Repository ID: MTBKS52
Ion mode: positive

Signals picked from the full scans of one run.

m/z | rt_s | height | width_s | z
139.470 | 1073 | 1.0e1 | 3 | -
143.041 | 1073 | 8.1e0 | 3 | -
133.928 | 1074 | 3.0e1 | 3 | -
176.972 | 1074 | 2.5e1 | 5 | -
108.962 | 1074 | 9.1e0 | 3 | -
113.017 | 1075 | 7.0e0 | 4 | -
291.860 | 1075 | 1.6e1 | 6 | -
434.709 | 1076 | 1.2e1 | 6 | -
125.962 | 1076 | 1.7e1 | 4 | -
361.799 | 1076 | 1.5e1 | 4 | -
260.873 | 1077 | 3.1e1 | 5 | -
109.021 | 1077 | 2.2e1 | 8 | -
570.692 | 1077 | 1.7e1 | 9 | -
273.893 | 1077 | 1.4e1 | 6 | -
112.514 | 1077 | 8.1e0 | 5 | -
375.789 | 1077 | 2.0e1 | 4 | -
163.994 | 1077 | 1.9e1 | 5 | -
597.666 | 1077 | 1.4e1 | 4 | -
148.473 | 1077 | 1.3e1 | 5 | -
130.007 | 1077 | 1.2e1 | 7 | -
103.963 | 1077 | 8.1e0 | 6 | -
136.463 | 1078 | 1.7e1 | 6 | -
206.435 | 1078 | 1.5e1 | 8 | -
137.995 | 1078 | 1.1e1 | 4 | -
313.894 | 1078 | 1.0e1 | 3 | -
359.814 | 1078 | 8.1e0 | 3 | -
523.713 | 1078 | 8.1e0 | 3 | -
235.868 | 1078 | 6.1e0 | 3 | -
117.937 | 1078 | 2.7e1 | 13 | -
146.979 | 1078 | 2.4e1 | 5 | -
208.422 | 1078 | 1.6e1 | 4 | -
190.970 | 1078 | 6.1e0 | 5 | -
127.967 | 1079 | 1.5e1 | 9 | -
244.871 | 1079 | 1.5e1 | 6 | -
110.965 | 1079 | 1.1e1 | 4 | -
225.885 | 1079 | 4.1e0 | 3 | -
256.895 | 1079 | 3.2e1 | 4 | -
105.958 | 1079 | 1.1e1 | 4 | -
172.957 | 1080 | 1.6e1 | 3 | -
257.889 | 1080 | 1.6e1 | 5 | -
238.366 | 1080 | 1.3e1 | 7 | -
404.806 | 1080 | 1.6e1 | 5 | -
124.958 | 1080 | 1.4e1 | 3 | -
217.855 | 1080 | 1.3e1 | 4 | -
671.645 | 1081 | 7.8e0 | 4 | -
276.897 | 1081 | 3.5e1 | 9 | -
109.023 | 1081 | 1.7e1 | 4 | -
185.921 | 1081 | 1.5e1 | 4 | -
125.472 | 1081 | 1.2e1 | 3 | -
122.965 | 1081 | 7.1e0 | 3 | -
176.971 | 1082 | 2.4e1 | 8 | -
230.883 | 1082 | 1.5e1 | 8 | -
259.385 | 1082 | 4.9e0 | 5 | -
597.636 | 1082 | 2.2e1 | 5 | -
183.987 | 1083 | 2.1e1 | 3 | -
375.803 | 1083 | 8.1e0 | 4 | -
103.959 | 1083 | 9.9e0 | 5 | -
492.812 | 1083 | 8.1e0 | 4 | -
305.897 | 1084 | 1.8e1 | 3 | -
136.461 | 1084 | 1.4e1 | 6 | -
113.017 | 1084 | 1.0e1 | 3 | -
285.895 | 1084 | 2.8e1 | 7 | -
323.844 | 1084 | 4.1e0 | 4 | -
815.508 | 1084 | 3.8e0 | 4 | -
288.893 | 1085 | 2.1e1 | 11 | -
140.962 | 1085 | 1.9e1 | 7 | -
270.889 | 1085 | 1.4e1 | 6 | -
109.019 | 1085 | 1.2e1 | 4 | -
481.721 | 1085 | 1.9e1 | 10 | -
295.890 | 1085 | 1.2e1 | 3 | -
180.990 | 1086 | 9.1e0 | 4 | -
103.953 | 1086 | 7.1e0 | 5 | -
406.787 | 1086 | 2.4e1 | 4 | -
117.931 | 1086 | 2.1e1 | 4 | -
101.968 | 1086 | 1.0e1 | 4 | -
509.716 | 1087 | 2.7e1 | 5 | -
140.958 | 1087 | 2.5e1 | 14 | -
140.997 | 1087 | 1.6e1 | 5 | -
277.872 | 1087 | 1.1e1 | 4 | -
122.972 | 1087 | 3.0e0 | 5 | -
247.873 | 1087 | 2.1e1 | 4 | -
248.870 | 1087 | 1.5e1 | 4 | -
235.872 | 1087 | 9.1e0 | 4 | -
256.898 | 1088 | 2.7e1 | 3 | -
112.518 | 1088 | 7.1e0 | 5 | -
274.850 | 1088 | 6.3e0 | 5 | -
259.895 | 1088 | 3.8e1 | 7 | -
145.932 | 1089 | 3.1e1 | 4 | -
318.795 | 1089 | 3.0e1 | 8 | -
316.799 | 1089 | 1.2e1 | 5 | -
238.374 | 1089 | 1.7e1 | 10 | -
124.957 | 1089 | 1.1e1 | 6 | -
108.963 | 1090 | 7.1e0 | 11 | -
263.866 | 1090 | 3.7e1 | 4 | -
117.937 | 1090 | 2.6e1 | 5 | -
306.899 | 1090 | 6.1e0 | 4 | -
413.753 | 1090 | 3.0e0 | 4 | -
247.943 | 1091 | 6.2e0 | 6 | -
156.970 | 1091 | 2.4e1 | 8 | -
169.976 | 1091 | 1.5e1 | 3 | -
270.891 | 1091 | 1.2e1 | 5 | -
297.883 | 1091 | 6.1e0 | 3 | -
275.894 | 1092 | 2.2e1 | 6 | -
409.805 | 1092 | 1.2e1 | 4 | -
155.981 | 1092 | 1.0e1 | 5 | -
165.451 | 1092 | 5.1e0 | 3 | -
131.975 | 1092 | 1.6e1 | 5 | -
101.963 | 1092 | 4.1e0 | 6 | -
110.521 | 1093 | 8.1e0 | 3 | -
100.507 | 1093 | 1.8e1 | 16 | -
404.802 | 1093 | 6.1e0 | 5 | -
303.892 | 1094 | 2.5e1 | 4 | -
300.899 | 1094 | 1.1e1 | 3 | -
248.865 | 1094 | 8.7e0 | 5 | -
371.805 | 1094 | 5.0e0 | 5 | -
218.869 | 1094 | 7.1e0 | 7 | -
127.460 | 1094 | 3.0e0 | 3 | -
145.935 | 1095 | 3.4e1 | 4 | -
103.958 | 1095 | 7.1e0 | 5 | -
112.960 | 1095 | 2.3e1 | 7 | -
105.961 | 1095 | 6.1e0 | 9 | -
318.800 | 1096 | 1.9e1 | 4 | -
137.958 | 1096 | 7.3e0 | 5 | -
471.793 | 1096 | 7.3e0 | 5 | -
101.970 | 1096 | 6.2e0 | 4 | -
112.016 | 1097 | 1.2e1 | 5 | -
115.967 | 1097 | 3.2e1 | 9 | -
193.922 | 1097 | 1.7e1 | 5 | -
112.519 | 1097 | 3.0e0 | 4 | -
140.997 | 1098 | 1.1e1 | 6 | -
111.967 | 1098 | 2.9e1 | 6 | -
111.020 | 1098 | 2.0e1 | 4 | -
149.957 | 1099 | 1.6e1 | 6 | -
126.960 | 1099 | 1.2e1 | 9 | -
235.870 | 1099 | 1.1e1 | 5 | -
102.015 | 1099 | 9.1e0 | 2 | -
127.970 | 1100 | 4.1e0 | 5 | -
159.846 | 1100 | 3.0e0 | 4 | -
259.883 | 1100 | 2.5e1 | 4 | -
140.962 | 1100 | 1.5e1 | 6 | -
111.518 | 1100 | 4.1e0 | 6 | -
339.841 | 1100 | 4.1e0 | 5 | -
405.778 | 1100 | 3.0e0 | 4 | -
453.781 | 1101 | 2.2e1 | 7 | -
176.973 | 1101 | 9.1e0 | 6 | -
114.084 | 1101 | 3.0e0 | 4 | -
142.655 | 1101 | 3.0e0 | 2 | -
157.040 | 1101 | 2.0e0 | 4 | -
163.949 | 1101 | 8.1e0 | 5 | -
195.914 | 1101 | 5.5e0 | 3 | -
107.949 | 1102 | 1.0e1 | 2 | -
291.860 | 1102 | 8.3e0 | 4 | -
103.960 | 1102 | 7.0e0 | 5 | -
116.971 | 1103 | 3.0e0 | 4 | -
241.880 | 1103 | 2.7e1 | 4 | -
242.893 | 1104 | 7.1e0 | 5 | -
288.896 | 1104 | 6.1e0 | 2 | -
138.968 | 1104 | 5.1e0 | 4 | -
156.971 | 1104 | 1.6e1 | 4 | -
158.004 | 1104 | 1.1e1 | 8 | -
101.506 | 1104 | 2.0e0 | 5 | -
100.932 | 1105 | 8.1e0 | 7 | -
139.020 | 1105 | 4.1e0 | 5 | -
236.943 | 1106 | 1.1e1 | 6 | -
112.961 | 1106 | 1.5e1 | 4 | -
140.998 | 1106 | 7.1e0 | 4 | -
480.710 | 1106 | 7.1e0 | 5 | -
176.969 | 1106 | 6.1e0 | 5 | -
287.895 | 1107 | 1.9e1 | 4 | -
310.840 | 1107 | 9.1e0 | 5 | -
105.967 | 1107 | 4.1e0 | 3 | -
306.886 | 1107 | 5.1e0 | 4 | -
157.972 | 1107 | 4.1e0 | 4 | -
241.892 | 1108 | 1.9e1 | 4 | -
135.945 | 1108 | 1.6e1 | 12 | -
299.909 | 1108 | 5.1e0 | 4 | -
140.948 | 1108 | 4.1e0 | 3 | -
115.982 | 1108 | 8.8e0 | 3 | -
151.949 | 1108 | 3.0e0 | 3 | -
140.995 | 1109 | 7.0e0 | 4 | -
241.884 | 1110 | 1.7e1 | 6 | -
398.776 | 1110 | 3.0e0 | 5 | -
147.960 | 1110 | 5.1e0 | 4 | -
597.668 | 1110 | 3.0e0 | 3 | -
145.957 | 1111 | 2.0e1 | 7 | -
453.774 | 1111 | 1.2e1 | 5 | -
103.961 | 1111 | 4.1e0 | 5 | -
118.944 | 1111 | 3.1e1 | 4 | -
408.787 | 1111 | 1.9e1 | 9 | -
246.861 | 1112 | 3.5e1 | 8 | -
114.072 | 1112 | 3.0e0 | 9 | -
508.705 | 1112 | 2.0e0 | 5 | -
144.967 | 1112 | 8.1e0 | 3 | -
102.012 | 1112 | 6.1e0 | 4 | -
375.799 | 1112 | 3.0e0 | 4 | -
117.935 | 1114 | 2.8e1 | 25 | -
137.966 | 1114 | 6.2e0 | 5 | -
259.896 | 1114 | 1.1e1 | 3 | -
146.995 | 1114 | 3.0e0 | 5 | -
208.941 | 1114 | 3.0e0 | 4 | -
